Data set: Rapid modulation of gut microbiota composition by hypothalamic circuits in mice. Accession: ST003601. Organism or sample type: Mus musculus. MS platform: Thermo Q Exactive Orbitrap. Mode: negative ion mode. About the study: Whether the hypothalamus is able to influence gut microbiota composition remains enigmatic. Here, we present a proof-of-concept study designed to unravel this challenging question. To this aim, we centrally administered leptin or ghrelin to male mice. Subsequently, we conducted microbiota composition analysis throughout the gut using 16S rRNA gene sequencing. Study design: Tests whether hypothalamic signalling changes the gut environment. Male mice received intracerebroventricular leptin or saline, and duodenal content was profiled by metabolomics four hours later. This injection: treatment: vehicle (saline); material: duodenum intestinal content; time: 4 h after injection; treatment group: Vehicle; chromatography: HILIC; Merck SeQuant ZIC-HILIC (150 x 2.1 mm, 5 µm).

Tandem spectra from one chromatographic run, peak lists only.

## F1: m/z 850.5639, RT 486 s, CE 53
<mz>836.2167 791.5529 255.2354 143.8524 91.9947 91.9886 78.9593</mz>
<RelativeIntensity>0.154 0.192 0.140 0.139 0.352 0.657 1.000</RelativeIntensity>

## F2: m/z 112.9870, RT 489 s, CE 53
<mz>112.9871 91.9934 91.9871 68.9958</mz>
<RelativeIntensity>0.033 0.090 0.023 1.000</RelativeIntensity>

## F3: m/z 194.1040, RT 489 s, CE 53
<mz>171.9928 142.0062 119.0988 91.9914</mz>
<RelativeIntensity>0.333 0.295 0.299 1.000</RelativeIntensity>

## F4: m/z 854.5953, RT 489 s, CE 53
<mz>795.5774 753.5878 617.6825 284.2686 152.1835 91.9917 78.9594 74.0768 73.1040</mz>
<RelativeIntensity>0.287 0.112 0.113 0.104 0.111 0.731 1.000 0.102 0.088</RelativeIntensity>

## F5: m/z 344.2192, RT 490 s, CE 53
<mz>344.2200 271.2291 107.0303 91.9911 78.0516 63.9168 58.9990</mz>
<RelativeIntensity>0.532 0.317 0.349 1.000 0.313 0.292 0.285</RelativeIntensity>

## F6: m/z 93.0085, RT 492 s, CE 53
<mz>86.0188 57.0946</mz>
<RelativeIntensity>1.000 0.877</RelativeIntensity>

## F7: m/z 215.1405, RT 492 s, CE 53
<mz>215.1407 171.1515 170.9953 116.0735 91.9914 83.1057 54.9800</mz>
<RelativeIntensity>1.000 0.432 0.091 0.267 0.715 0.079 0.079</RelativeIntensity>

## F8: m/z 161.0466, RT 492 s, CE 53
<mz>96.1775 91.9932 86.7145 84.7629 80.2643 71.0140 65.7876 62.8220 54.7123 54.7098</mz>
<RelativeIntensity>0.359 1.000 0.431 0.358 0.379 0.511 0.322 0.345 0.355 0.367</RelativeIntensity>

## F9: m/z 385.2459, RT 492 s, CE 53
<mz>385.2474 361.6537 287.2592 116.0734 91.9931 83.0434</mz>
<RelativeIntensity>0.995 0.505 0.558 1.000 0.619 0.602</RelativeIntensity>

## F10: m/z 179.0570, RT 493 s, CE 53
<mz>153.0238 71.0144</mz>
<RelativeIntensity>0.946 1.000</RelativeIntensity>

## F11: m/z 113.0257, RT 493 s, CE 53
<mz>91.9913 68.9958</mz>
<RelativeIntensity>0.046 1.000</RelativeIntensity>

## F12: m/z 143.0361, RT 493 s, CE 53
<mz>104.6778 75.1972 63.1914 61.9536</mz>
<RelativeIntensity>1.000 0.923 0.865 0.830</RelativeIntensity>

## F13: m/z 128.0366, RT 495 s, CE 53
<mz>128.0369 91.9934 91.9871 79.9622 69.9666 59.9004</mz>
<RelativeIntensity>1.000 0.979 0.281 0.186 0.163 0.147</RelativeIntensity>

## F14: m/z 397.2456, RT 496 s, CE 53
<mz>397.2463 330.0400 227.8150 227.1415 214.1981 185.0941 183.1510 152.9948 148.8205 141.1044 98.0627 88.0415 83.0260 73.0410</mz>
<RelativeIntensity>1.000 0.185 0.202 0.235 0.182 0.330 0.320 0.181 0.173 0.279 0.206 0.266 0.242 0.197</RelativeIntensity>

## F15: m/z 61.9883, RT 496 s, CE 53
<mz>61.9883</mz>
<RelativeIntensity>1.000</RelativeIntensity>

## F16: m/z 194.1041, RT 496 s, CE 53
<mz>178.9340 119.4373 59.9891 59.0137 54.4121</mz>
<RelativeIntensity>0.982 1.000 0.908 0.920 0.759</RelativeIntensity>

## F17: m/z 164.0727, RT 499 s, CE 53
<mz>148.0498 99.9262 91.9942 91.9887 80.9388 72.0095 51.9581</mz>
<RelativeIntensity>1.000 0.096 0.239 0.237 0.101 0.321 0.095</RelativeIntensity>

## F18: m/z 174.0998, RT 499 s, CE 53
<mz>174.0999 156.0766 135.8727 127.9477 121.1558 91.9918 75.0132</mz>
<RelativeIntensity>0.803 1.000 0.142 0.125 0.128 0.206 0.421</RelativeIntensity>

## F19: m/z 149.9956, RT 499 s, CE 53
<mz>91.9939 91.9875 76.3402 73.2836 60.4629 51.2650</mz>
<RelativeIntensity>1.000 0.560 0.209 0.210 0.165 0.162</RelativeIntensity>

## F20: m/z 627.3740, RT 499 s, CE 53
<mz>627.3748 110.8457 89.9630 66.9361 55.9648</mz>
<RelativeIntensity>1.000 0.234 0.277 0.215 0.266</RelativeIntensity>

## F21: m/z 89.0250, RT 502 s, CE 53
<mz>89.0251 71.0139 66.0653 59.0135 53.0163</mz>
<RelativeIntensity>1.000 0.037 0.018 0.018 0.014</RelativeIntensity>

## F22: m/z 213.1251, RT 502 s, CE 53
<mz>213.1260 183.6078 177.1706 165.7773 91.9904 60.8526 57.5021</mz>
<RelativeIntensity>1.000 0.362 0.369 0.368 0.901 0.330 0.315</RelativeIntensity>

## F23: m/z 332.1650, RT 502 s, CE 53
<mz>332.1656 250.1935 217.2338 91.9942</mz>
<RelativeIntensity>0.957 0.469 0.521 1.000</RelativeIntensity>

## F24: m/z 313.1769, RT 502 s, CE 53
<mz>191.4780 153.6930 148.4956 126.6154 110.2733 109.3587 106.3246 78.1257 76.3731 72.0095 62.1986</mz>
<RelativeIntensity>1.000 0.865 0.745 0.739 0.732 0.772 0.681 0.703 0.637 0.782 0.639</RelativeIntensity>

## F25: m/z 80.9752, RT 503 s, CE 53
<mz>74.8433 71.0363 63.5616 62.5181 61.8951 59.5934 54.3277 53.6146 50.5685</mz>
<RelativeIntensity>0.932 0.911 0.885 0.766 0.934 0.767 1.000 0.806 0.854</RelativeIntensity>

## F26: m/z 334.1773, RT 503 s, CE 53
<mz>334.1785 305.0964 267.7190 130.9710 91.9924</mz>
<RelativeIntensity>1.000 0.463 0.535 0.410 0.539</RelativeIntensity>

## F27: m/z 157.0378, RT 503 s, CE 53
<mz>114.0322 97.0054 70.0576 59.0250</mz>
<RelativeIntensity>0.783 1.000 0.177 0.186</RelativeIntensity>

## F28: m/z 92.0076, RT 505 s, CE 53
<mz>79.2940 74.8834 63.3868 62.7382 50.2285</mz>
<RelativeIntensity>0.941 0.788 1.000 0.849 0.863</RelativeIntensity>

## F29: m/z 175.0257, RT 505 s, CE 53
<mz>141.1773 115.0050 91.9939 91.9880 87.0095 59.0139</mz>
<RelativeIntensity>0.296 0.574 0.529 0.499 1.000 0.385</RelativeIntensity>

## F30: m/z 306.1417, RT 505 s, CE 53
<mz>157.0379 114.0320 97.0052 91.9916 91.0085</mz>
<RelativeIntensity>0.392 0.502 1.000 0.242 0.181</RelativeIntensity>

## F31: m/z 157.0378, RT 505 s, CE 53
<mz>115.0356 98.0088 98.0026 91.9925 91.9875 78.0942</mz>
<RelativeIntensity>0.827 1.000 0.695 0.747 0.579 0.441</RelativeIntensity>

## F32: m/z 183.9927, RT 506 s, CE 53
<mz>113.9903 112.9870 69.9994 68.9959</mz>
<RelativeIntensity>0.262 0.197 0.432 1.000</RelativeIntensity>

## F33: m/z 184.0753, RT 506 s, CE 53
<mz>171.9038 113.9902 91.9900 88.0572 73.9764 69.9992 68.9958 52.9429</mz>
<RelativeIntensity>0.131 0.151 0.238 0.108 0.123 0.507 1.000 0.090</RelativeIntensity>

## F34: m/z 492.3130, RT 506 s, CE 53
<mz>298.0043 137.8147 134.5739 91.9908 63.4244 61.7653 56.9154 53.3416</mz>
<RelativeIntensity>0.326 0.305 0.233 1.000 0.216 0.199 0.217 0.224</RelativeIntensity>

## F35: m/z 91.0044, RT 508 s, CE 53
<mz>88.3752 65.0442 63.9263</mz>
<RelativeIntensity>0.963 0.891 1.000</RelativeIntensity>

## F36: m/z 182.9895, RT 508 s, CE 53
<mz>112.9871 68.9959</mz>
<RelativeIntensity>0.273 1.000</RelativeIntensity>

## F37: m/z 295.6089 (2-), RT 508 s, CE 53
<mz>494.2592 394.2446 295.6104 242.9372 205.3792 131.1201 124.0086 106.9819 102.3304 96.9611 81.8538 80.9656 79.9578 72.4434 70.4586 66.7951 58.8809 58.5774</mz>
<RelativeIntensity>0.180 0.036 0.134 0.034 0.040 0.033 0.034 0.071 0.031 1.000 0.035 0.076 0.726 0.034 0.031 0.028 0.030 0.027</RelativeIntensity>

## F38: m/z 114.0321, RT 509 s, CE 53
<mz>114.0326 91.9893 81.0974 69.9992</mz>
<RelativeIntensity>0.849 1.000 0.332 0.427</RelativeIntensity>

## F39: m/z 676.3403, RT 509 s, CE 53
<mz>676.3409 574.0820 514.2874 448.7656 440.9977 362.4000 300.3344 215.1255 124.0086 106.9822 91.9905 80.9655 79.9578 50.0249</mz>
<RelativeIntensity>0.365 0.033 0.161 0.031 0.029 0.034 0.030 0.027 0.049 0.071 0.085 0.156 1.000 0.022</RelativeIntensity>

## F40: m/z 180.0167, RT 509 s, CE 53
<mz>177.6090 104.1637 92.9846 91.8660 87.3580 86.7278 85.6909 84.0245 80.3073 57.2789 50.8508</mz>
<RelativeIntensity>0.873 0.790 1.000 0.747 0.692 0.723 0.678 0.675 0.741 0.704 0.586</RelativeIntensity>

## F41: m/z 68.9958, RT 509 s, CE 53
<mz>65.8981 56.1023</mz>
<RelativeIntensity>0.931 1.000</RelativeIntensity>

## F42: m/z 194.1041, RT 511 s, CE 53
<mz>191.1845 155.4057 108.9992 108.3519 91.9916 83.2372</mz>
<RelativeIntensity>0.660 0.596 0.593 0.552 1.000 0.517</RelativeIntensity>

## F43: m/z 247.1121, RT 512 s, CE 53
<mz>247.1126 199.1099 155.1210 141.1048 63.0509 62.9558</mz>
<RelativeIntensity>1.000 0.198 0.122 0.263 0.055 0.057</RelativeIntensity>

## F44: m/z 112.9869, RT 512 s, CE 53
<mz>112.9874 68.9959</mz>
<RelativeIntensity>0.032 1.000</RelativeIntensity>

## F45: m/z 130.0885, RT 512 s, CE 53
<mz>130.0888 116.9002 91.9920 63.0362</mz>
<RelativeIntensity>1.000 0.030 0.038 0.028</RelativeIntensity>

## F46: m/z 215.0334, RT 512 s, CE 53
<mz>158.2477 91.9928 89.6312 76.8445 69.8673 62.3515 55.1157</mz>
<RelativeIntensity>0.774 1.000 0.837 0.736 0.659 0.658 0.596</RelativeIntensity>

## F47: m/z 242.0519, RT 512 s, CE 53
<mz>91.9922 61.9883</mz>
<RelativeIntensity>0.031 1.000</RelativeIntensity>

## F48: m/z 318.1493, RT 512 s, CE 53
<mz>318.1487 280.7831 140.8465 126.8505 120.0965 91.9895 88.0410</mz>
<RelativeIntensity>1.000 0.215 0.236 0.221 0.209 0.408 0.286</RelativeIntensity>

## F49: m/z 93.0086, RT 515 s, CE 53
<mz>93.0104 68.1165 66.7639 65.0145</mz>
<RelativeIntensity>1.000 0.578 0.583 0.870</RelativeIntensity>

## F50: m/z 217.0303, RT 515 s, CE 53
<mz>196.7652 135.0476 91.9936 91.9884 80.9657</mz>
<RelativeIntensity>0.559 0.482 1.000 0.692 0.986</RelativeIntensity>

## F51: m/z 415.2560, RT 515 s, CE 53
<mz>415.2574 235.1072 143.0669 141.1045 129.1052 91.9911 88.0413 74.0251 63.9681 61.9884</mz>
<RelativeIntensity>1.000 0.241 0.112 0.181 0.591 0.167 0.258 0.395 0.115 0.108</RelativeIntensity>

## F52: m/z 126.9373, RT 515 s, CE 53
<mz>116.6694 108.5824 97.6503 91.9923 91.9874 82.9466 74.3352 67.2165</mz>
<RelativeIntensity>0.101 0.096 0.096 0.463 0.102 1.000 0.107 0.101</RelativeIntensity>

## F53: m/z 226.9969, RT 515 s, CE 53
<mz>185.8457 114.0572 112.9896 103.9291 91.9920 71.0139</mz>
<RelativeIntensity>0.460 0.735 0.985 0.427 1.000 0.474</RelativeIntensity>

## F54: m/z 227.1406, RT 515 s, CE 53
<mz>227.1416 114.0576 112.9895 91.9930 91.9882 76.0815 71.0143 59.0139 58.9682</mz>
<RelativeIntensity>1.000 0.547 0.448 0.584 0.411 0.323 0.465 0.305 0.307</RelativeIntensity>

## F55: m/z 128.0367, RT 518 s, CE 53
<mz>128.0368 110.2278 101.0139 97.1983 91.9887 85.5705 61.2128 53.6959</mz>
<RelativeIntensity>1.000 0.122 0.110 0.135 0.144 0.135 0.106 0.089</RelativeIntensity>

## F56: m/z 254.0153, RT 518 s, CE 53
<mz>91.9922 84.6883 82.0462 75.8260 73.6688 61.9883</mz>
<RelativeIntensity>0.046 0.029 0.035 0.030 0.031 1.000</RelativeIntensity>

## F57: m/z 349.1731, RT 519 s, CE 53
<mz>340.6506 140.1054 105.8816 91.9914 89.0412 61.9883</mz>
<RelativeIntensity>0.053 0.042 0.040 0.139 0.039 1.000</RelativeIntensity>

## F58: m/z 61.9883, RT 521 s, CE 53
<mz>61.9884</mz>
<RelativeIntensity>1.000</RelativeIntensity>

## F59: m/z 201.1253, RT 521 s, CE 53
<mz>158.1400 123.9382 91.9920 79.9577</mz>
<RelativeIntensity>0.684 0.400 1.000 0.774</RelativeIntensity>

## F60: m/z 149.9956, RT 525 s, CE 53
<mz>110.0538 106.0060 91.9915 66.0562 61.0460</mz>
<RelativeIntensity>0.131 0.184 1.000 0.121 0.121</RelativeIntensity>

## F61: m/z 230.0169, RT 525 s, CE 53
<mz>167.0225 124.0166 113.9905 112.9873 96.0213 91.9925 69.9993 69.0096 68.9959 61.9883</mz>
<RelativeIntensity>1.000 0.251 0.122 0.187 0.160 0.149 0.201 0.133 0.750 0.614</RelativeIntensity>

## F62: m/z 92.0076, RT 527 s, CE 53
<mz>80.7556 70.4442 59.8583 50.0922</mz>
<RelativeIntensity>0.789 1.000 0.697 0.696</RelativeIntensity>

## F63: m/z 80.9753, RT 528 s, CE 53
<mz>80.9658 80.9170</mz>
<RelativeIntensity>1.000 0.798</RelativeIntensity>
